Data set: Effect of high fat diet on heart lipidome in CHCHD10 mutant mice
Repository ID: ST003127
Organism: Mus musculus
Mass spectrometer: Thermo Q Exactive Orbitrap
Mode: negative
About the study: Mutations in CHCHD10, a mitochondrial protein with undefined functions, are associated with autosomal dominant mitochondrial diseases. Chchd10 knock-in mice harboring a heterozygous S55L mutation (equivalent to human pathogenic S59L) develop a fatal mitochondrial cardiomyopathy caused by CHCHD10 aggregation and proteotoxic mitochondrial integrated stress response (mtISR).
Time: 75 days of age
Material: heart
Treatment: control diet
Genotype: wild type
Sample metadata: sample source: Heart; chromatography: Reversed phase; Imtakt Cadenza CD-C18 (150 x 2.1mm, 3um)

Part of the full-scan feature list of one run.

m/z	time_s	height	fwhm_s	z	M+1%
1008.7233	1208	9.2e4	13	1	58
897.5179	1208	9.1e4	13	-	-
862.5607	1210	1.9e5	11	-	-
820.5478	1210	1.6e5	11	1	44
788.5488	1210	1.2e5	32	-	-
1184.7227	1210	1.1e5	26	-	-
688.5296	1210	9.7e4	8	-	-
993.6833	1210	9.2e4	8	1	49
741.5950	1210	7.5e4	6	-	-
1188.6429	1210	7.2e4	11	-	-
879.5497	1210	6.6e4	12	-	-
760.5663	1211	2.1e5	9	1	47
943.6715	1211	8.3e4	11	1	63
714.5455	1212	2.4e5	11	1	46
838.5599	1212	2.4e5	22	-	-
861.6536	1212	1.0e5	7	-	-
836.5919	1212	6.3e4	9	-	-
837.5995	1212	6.0e4	9	1	72
822.6340	1212	5.7e4	7	-	-
675.5382	1212	5.6e4	7	-	-
820.6122	1213	2.7e5	8	1	53
698.5500	1213	2.6e5	9	1	37
914.6115	1213	2.6e5	9	1	55
1586.9527	1213	1.9e5	8	1	75
863.6133	1213	1.7e5	8	1	52
1152.7642	1213	1.5e5	9	1	68
1183.7184	1213	1.3e5	26	-	-
952.6281	1213	1.3e5	9	-	-
873.6383	1213	1.3e5	12	-	-
855.5492	1213	7.5e4	21	-	-
790.5996	1214	4.6e5	9	1	48
910.6560	1214	3.5e5	11	-	-
1369.8569	1214	1.6e5	8	1	78
866.6291	1214	1.2e5	11	1	70
1294.7066	1214	8.8e4	20	1	74
800.6265	1215	6.6e5	9	1	52
849.6697	1215	3.5e5	11	1	50
857.6761	1215	3.4e5	11	1	56
1002.7116	1215	7.4e4	14	1	78
838.6352	1215	5.7e4	12	-	-
1277.7214	1217	2.1e5	20	1	79
902.6249	1217	1.9e5	9	1	42
1225.7064	1217	1.6e5	20	1	81
635.8822	1217	1.2e5	22	-	-
1021.6119	1217	7.5e4	7	-	-
807.6190	1218	5.0e5	8	1	44
757.6177	1218	3.7e5	10	1	47
816.6141	1218	3.1e5	11	-	-
979.6946	1218	2.6e5	6	2	128
953.6207	1218	2.5e5	11	1	50
869.6128	1218	1.6e5	11	1	29
1272.7193	1218	1.3e5	19	1	51
1193.7414	1218	1.3e5	11	1	86
593.3720	1218	1.3e5	7	2	62
875.6085	1218	1.2e5	8	1	49
1590.2897	1218	1.1e5	6	1	71
1240.6608	1218	9.0e4	21	1	97
736.5663	1218	8.2e4	10	1	48
947.6050	1218	8.1e4	8	1	62
1271.7006	1218	7.7e4	20	-	-
296.9410	1218	6.9e4	19	-	-
852.6557	1218	6.5e4	8	1	77
891.5873	1218	6.4e4	7	-	-
992.7035	1218	6.1e4	9	2	83
962.5658	1218	6.0e4	6	1	50
604.8897	1218	6.0e4	19	-	-
913.5662	1218	5.9e4	7	-	-
970.6090	1218	5.7e4	7	-	-
896.5790	1219	3.2e5	9	1	56
633.8854	1219	1.5e5	9	-	-
869.6790	1219	1.4e5	8	1	52
265.1480	1219	1.2e5	35	-	-
1219.7531	1219	1.1e5	7	1	52
1366.5196	1219	9.5e4	5	1	63
636.8795	1219	8.5e4	19	-	-
601.8956	1219	7.4e4	33	-	-
600.8969	1219	7.2e4	15	-	-
755.5802	1220	1.4e5	10	-	-
1575.2234	1221	3.5e5	8	1	96
900.5521	1221	1.1e5	12	1	53
603.8923	1221	7.0e4	13	-	-
826.6419	1222	8.0e4	16	1	53
1582.1576	1224	3.4e5	8	1	97
808.5862	1224	1.7e5	13	-	-
960.6696	1224	1.4e5	10	1	52
200.6468	1224	1.3e5	9	-	-
1551.2177	1224	1.1e5	9	1	88
860.6002	1224	9.8e4	9	-	-
989.5092	1224	8.6e4	13	1	77
1579.1306	1224	6.6e4	6	1	82
200.8976	1224	5.9e4	8	-	-
865.5725	1225	4.3e5	12	1	53
894.6614	1225	2.5e5	13	1	58
886.5398	1225	2.0e5	12	-	-
932.5343	1225	2.0e5	12	1	59
1175.7533	1225	1.2e5	17	-	-
989.6594	1225	1.1e5	9	1	69
864.5578	1225	1.1e5	13	-	-
1558.1552	1225	9.0e4	6	1	72
1277.8451	1225	8.8e4	9	1	74
908.5334	1225	7.5e4	10	1	62
1000.5223	1225	6.8e4	12	-	-
784.6406	1225	6.5e4	10	-	-
887.5539	1226	6.6e5	13	1	56
911.6499	1226	4.7e5	15	1	50
740.5612	1226	2.0e5	10	1	42
862.5351	1226	1.6e5	10	-	-
841.5720	1226	1.5e5	12	-	-
782.5874	1226	1.0e5	8	-	-
809.6003	1226	9.4e4	10	1	46
928.5228	1226	7.4e4	10	-	-
938.5511	1227	4.1e5	14	1	61
914.5512	1227	1.4e5	12	-	-
955.5418	1227	1.3e5	15	1	61
885.5508	1227	1.2e5	7	-	-
850.5600	1227	9.8e4	48	-	-
903.5285	1227	6.6e4	9	1	65
954.5263	1227	6.3e4	8	-	-
868.6452	1228	4.2e5	10	1	46
1239.7783	1228	3.5e5	26	-	-
1368.1187	1228	3.3e5	8	1	102
872.6407	1228	1.4e5	23	-	-
1344.1175	1228	1.3e5	7	1	101
979.6359	1228	1.1e5	14	1	49
783.6375	1228	8.9e4	17	-	-
820.6258	1228	6.9e4	12	-	-
904.7448	1228	6.6e4	8	1	63
1261.7628	1228	6.1e4	14	-	-
820.5487	1228	5.9e4	9	-	-
1001.5264	1228	5.5e4	7	-	-
934.6566	1229	1.8e5	9	1	68
774.5814	1229	1.6e5	9	1	57
1006.5402	1229	1.1e5	14	1	73
858.7204	1229	6.5e4	7	-	-
972.5267	1229	5.6e4	7	-	-
710.5347	1229	5.5e4	7	-	-
724.5198	1231	3.0e5	9	1	58
751.6216	1231	1.7e5	9	1	46
876.7162	1231	1.1e5	8	1	65
709.4589	1231	1.1e5	9	1	58
689.4015	1231	1.1e5	8	-	-
890.7273	1231	1.0e5	10	1	57
736.5674	1231	9.4e4	8	1	58
235.9260	1231	6.4e4	57	-	-
1166.0569	1231	6.3e4	5	1	76
638.5369	1231	6.3e4	8	-	-
705.4645	1231	5.7e4	7	-	-
1201.7661	1232	1.3e5	20	1	75
691.3996	1232	8.0e4	7	-	-
627.4902	1232	7.7e4	7	-	-
1303.7357	1232	6.6e4	14	1	84
810.5298	1232	5.9e4	15	-	-
1016.7270	1233	5.0e5	9	1	53
595.5430	1233	2.6e5	11	1	34
1240.7836	1233	2.0e5	19	1	44
1176.7557	1233	7.3e4	20	-	-
642.5685	1233	5.8e4	8	-	-
712.5663	1234	1.8e5	11	1	48
1263.7780	1234	1.2e5	20	1	74
790.5763	1234	1.1e5	8	1	53
916.5629	1234	9.5e4	16	-	-
784.5863	1234	9.1e4	11	1	50
843.5936	1234	7.4e4	8	-	-
957.5564	1234	7.4e4	5	-	-
659.5557	1234	6.4e4	8	-	-
1084.7149	1234	5.5e4	8	-	-
758.5714	1235	5.0e5	11	1	46
662.5737	1235	3.5e5	13	1	41
848.5791	1235	3.1e5	9	-	-
873.5830	1235	2.6e5	9	1	35
679.5640	1235	2.2e5	15	1	42
889.5697	1235	2.0e5	9	1	58
870.6565	1235	1.8e5	11	1	47
762.6043	1235	1.6e5	9	1	44
940.5652	1235	1.5e5	11	1	48
862.5542	1235	9.8e4	5	-	-
652.5467	1235	9.0e4	11	-	-
867.5880	1235	8.4e4	13	-	-
590.5505	1236	4.3e5	10	1	39
735.4751	1236	1.1e5	9	1	38
826.5611	1236	7.8e4	15	1	49
732.5537	1236	7.7e4	8	1	54
902.7304	1236	7.2e4	5	-	-
1145.7417	1236	7.0e4	7	1	65
715.4173	1236	6.3e4	6	-	-
1022.7365	1236	5.6e4	7	-	-
822.6029	1238	3.5e5	10	1	54
1007.7004	1238	1.7e5	10	1	61
813.5397	1238	1.1e5	15	-	-
864.5702	1238	8.7e4	5	-	-
675.5359	1238	7.1e4	5	-	-
696.5509	1238	6.4e4	15	-	-
928.6276	1239	5.0e5	12	1	59
877.6294	1239	4.1e5	12	1	48
1058.6987	1239	1.5e5	9	1	65
944.7053	1239	1.4e5	8	1	55
777.6377	1239	1.3e5	10	-	-
996.6174	1239	1.2e5	7	1	49
980.6813	1239	1.1e5	8	1	56
945.6168	1239	9.4e4	12	1	65
937.6738	1239	9.1e4	13	-	-
886.6551	1240	5.3e5	14	1	59
863.5538	1240	2.8e5	12	-	-
808.5851	1240	1.7e5	10	1	41
914.5513	1240	1.7e5	9	1	47
850.6098	1240	1.5e5	12	-	-
852.6141	1240	1.2e5	10	1	45
1371.1372	1240	9.7e4	9	1	83
1061.6398	1240	9.0e4	9	-	-
680.5854	1240	8.3e4	6	-	-
959.6421	1240	7.3e4	8	-	-
692.3405	1240	7.1e4	8	-	-
1009.6249	1240	6.9e4	7	-	-
800.6207	1240	6.3e4	14	-	-
770.5327	1241	1.6e5	9	1	53
658.5452	1241	1.0e5	10	-	-
695.5467	1241	9.7e4	19	-	-
678.5618	1241	7.7e4	12	-	-
845.6477	1241	6.9e4	10	-	-
1559.1634	1241	5.6e4	6	-	-
1591.2528	1242	3.6e5	8	1	100
987.6353	1242	1.7e5	9	1	58
936.6704	1242	1.4e5	12	-	-
1010.6424	1242	1.1e5	9	1	66
824.6011	1242	8.9e4	9	-	-
908.5335	1242	7.3e4	9	-	-
1383.8739	1243	4.6e5	10	1	70
993.6508	1243	4.3e5	9	1	61
942.6521	1243	3.9e5	10	1	63
688.5889	1243	3.4e5	12	1	47
796.5483	1243	3.0e5	10	1	61
851.6139	1243	2.2e5	10	-	-
705.5799	1243	2.1e5	9	1	45
902.6103	1243	2.1e5	10	1	49
941.6367	1243	2.0e5	10	-	-
841.5720	1243	1.6e5	9	-	-
1541.2371	1243	1.4e5	8	1	108
909.6444	1243	1.3e5	10	-	-
864.5596	1243	1.3e5	6	-	-
214.4217	1243	1.1e5	8	-	-
998.7533	1243	1.0e5	8	1	72
1002.6000	1243	1.0e5	10	1	76
790.5969	1243	9.2e4	10	1	38
971.6540	1243	7.1e4	9	1	62
1166.7683	1243	6.6e4	21	-	-
1005.6079	1243	6.3e4	7	-	-
214.6725	1243	5.7e4	7	-	-
870.6229	1245	4.4e5	10	1	57
910.6546	1245	2.3e5	9	-	-
872.6836	1245	1.8e5	9	1	51
1515.2253	1245	1.3e5	10	1	86
1171.7575	1245	6.4e4	8	-	-
889.6684	1245	5.7e4	15	-	-
863.6875	1246	2.0e5	9	1	58
820.6655	1246	7.5e4	10	-	-
377.2729	1246	5.8e4	26	-	-
814.6420	1247	2.4e5	10	1	49
846.6675	1247	2.2e5	8	-	-
1565.2362	1247	2.2e5	7	1	101
884.6347	1247	1.3e5	15	-	-
1000.7201	1247	9.5e4	10	2	75
979.5929	1247	8.8e4	10	-	-
650.9503	1247	8.8e4	37	1	50
1394.0486	1247	6.7e4	8	2	156
987.7097	1248	1.4e5	9	2	125
883.6919	1248	1.2e5	9	1	51
1381.0391	1248	1.0e5	7	2	110
750.5819	1248	1.0e5	13	1	41
1166.9911	1248	7.2e4	22	-	-
915.6268	1249	2.6e5	21	-	-
961.6192	1249	2.0e5	12	1	58
972.7407	1249	1.7e5	12	1	51
207.9178	1249	1.7e5	10	-	-
208.1686	1249	7.7e4	9	-	-
832.2864	1249	7.4e4	12	-	-
831.0233	1249	7.3e4	10	-	-
945.6422	1249	6.9e4	13	1	85
1019.5998	1249	6.1e4	15	-	-
309.1710	1249	6.1e4	56	-	-
916.6381	1250	5.9e5	15	1	48
976.5866	1250	1.2e5	12	1	70
782.6004	1251	3.1e5	12	-	-
704.5609	1251	2.4e5	7	-	-
894.6228	1251	2.3e5	13	1	63
883.6291	1251	2.0e5	13	-	-
912.6718	1251	2.0e5	12	-	-
967.6355	1253	6.2e5	14	1	50
889.6189	1253	3.0e5	14	1	57
816.5933	1253	1.3e5	9	1	53
1541.2382	1253	1.2e5	9	-	-
983.6104	1253	1.0e5	13	-	-
1029.6045	1253	7.5e4	13	1	53
1163.7518	1254	6.3e5	21	1	70
1035.6244	1254	1.4e5	11	1	56
1137.7364	1254	1.2e5	12	1	51
1218.7917	1254	9.3e4	22	-	-
906.6104	1254	8.6e4	15	1	64
957.6066	1254	8.1e4	16	1	72
871.6688	1254	6.1e4	7	-	-
974.5955	1254	5.5e4	9	-	-
984.6261	1255	2.1e5	14	1	46
848.5805	1255	1.6e5	12	1	54
933.6308	1255	1.4e5	15	1	53
792.5928	1255	9.5e4	13	1	48
808.6142	1255	7.1e4	11	-	-
612.5581	1256	4.8e5	9	1	39
629.5487	1256	4.0e5	8	1	37
822.5663	1256	3.9e5	9	1	44
839.5555	1256	1.4e5	11	1	51
1052.6147	1256	7.7e4	12	-	-
818.5739	1256	5.8e4	8	-	-
1212.7532	1257	3.3e5	22	-	-
890.5519	1257	8.5e4	9	1	49
812.5409	1257	8.3e4	9	-	-
817.5718	1257	5.8e4	7	-	-
843.5915	1257	5.5e4	15	-	-
830.6094	1259	3.3e5	8	-	-
769.6245	1259	1.8e5	9	1	46
1279.7354	1259	7.2e4	18	1	74
1296.7262	1259	6.5e4	18	1	75
846.6166	1261	7.1e4	11	-	-
738.5354	1261	5.7e4	6	-	-
848.6182	1262	3.0e5	9	1	37
1217.7894	1262	2.7e5	23	-	-
692.5454	1262	2.5e5	8	1	37
578.5509	1262	1.3e5	8	1	34
866.5921	1262	1.1e5	13	-	-
946.6920	1262	1.0e5	11	1	72
737.5948	1262	8.7e4	18	-	-
1024.7394	1262	7.9e4	11	1	62
940.5673	1262	7.6e4	11	-	-
694.5829	1262	6.5e4	7	-	-
708.6162	1262	6.0e4	9	-	-
798.6032	1263	6.2e5	11	1	58
840.5758	1263	3.7e5	11	1	58
872.5799	1263	2.6e5	9	1	62
726.5816	1263	2.3e5	8	1	50
857.5665	1263	2.0e5	9	1	51
889.5695	1263	1.2e5	9	1	65
867.5917	1263	1.1e5	13	-	-
908.5624	1263	1.1e5	11	1	46
1050.7545	1263	6.6e4	13	1	71
666.5607	1263	6.0e4	7	-	-
756.5880	1264	6.0e5	20	1	47
676.5893	1264	2.3e5	19	-	-
907.6948	1264	1.9e5	13	1	83
835.5837	1264	8.0e4	8	1	76
824.5762	1264	6.7e4	16	-	-
564.5549	1264	5.7e4	9	-	-
656.5845	1266	3.5e5	11	1	48
673.5742	1266	2.4e5	19	1	45
743.6086	1266	1.7e5	12	1	50
814.5590	1266	1.6e5	11	1	52
249.9782	1266	1.2e5	166	-	-
831.5542	1266	1.2e5	8	1	37
626.5053	1266	1.2e5	9	-	-
646.5560	1266	9.1e4	15	1	52
903.7610	1266	6.4e4	11	-	-
1036.7523	1266	5.7e4	8	1	66
1004.7269	1267	5.7e5	8	1	51
875.7283	1267	1.0e5	8	1	60
1031.7332	1267	9.5e4	9	1	53
1072.7131	1267	6.9e4	8	1	79
723.5361	1268	6.3e5	9	1	49
822.6029	1268	6.3e5	9	1	46
876.6809	1268	2.1e5	9	-	-
563.5506	1268	1.8e5	8	-	-
1463.9603	1268	1.7e5	22	1	92
1241.7974	1268	1.2e5	21	1	45
928.6812	1268	1.1e5	11	1	30
1221.7723	1268	9.2e4	8	1	85
889.7445	1268	9.1e4	12	1	56
1203.7844	1268	7.7e4	11	1	66
920.6772	1268	7.6e4	9	1	59
944.6672	1268	6.9e4	9	-	-
896.6771	1268	5.8e4	9	-	-
994.6990	1268	5.8e4	7	-	-
710.5571	1268	5.5e4	8	-	-
741.5580	1268	5.5e4	11	-	-
718.5621	1269	2.2e5	11	-	-
844.6472	1269	1.8e5	11	-	-
1180.7946	1269	1.8e5	8	1	83
604.5663	1269	1.4e5	8	1	29
848.5815	1269	1.3e5	11	1	52
750.6366	1269	1.1e5	12	-	-
1021.7165	1269	8.6e4	8	1	58
865.5708	1269	7.9e4	11	-	-
764.5533	1269	5.9e4	6	1	78
838.5592	1269	5.9e4	31	-	-
939.6823	1270	1.3e5	9	1	50
742.5766	1270	1.3e5	12	1	28
792.5928	1270	1.0e5	8	1	76
922.6593	1270	9.6e4	6	-	-
889.6920	1270	6.3e4	11	-	-
716.5611	1271	7.5e4	7	-	-
901.6635	1273	1.8e5	11	1	46
850.6652	1273	1.7e5	11	1	53
677.5912	1273	1.2e5	18	-	-
763.6110	1273	6.8e4	15	-	-
1081.7487	1273	6.7e4	14	1	83
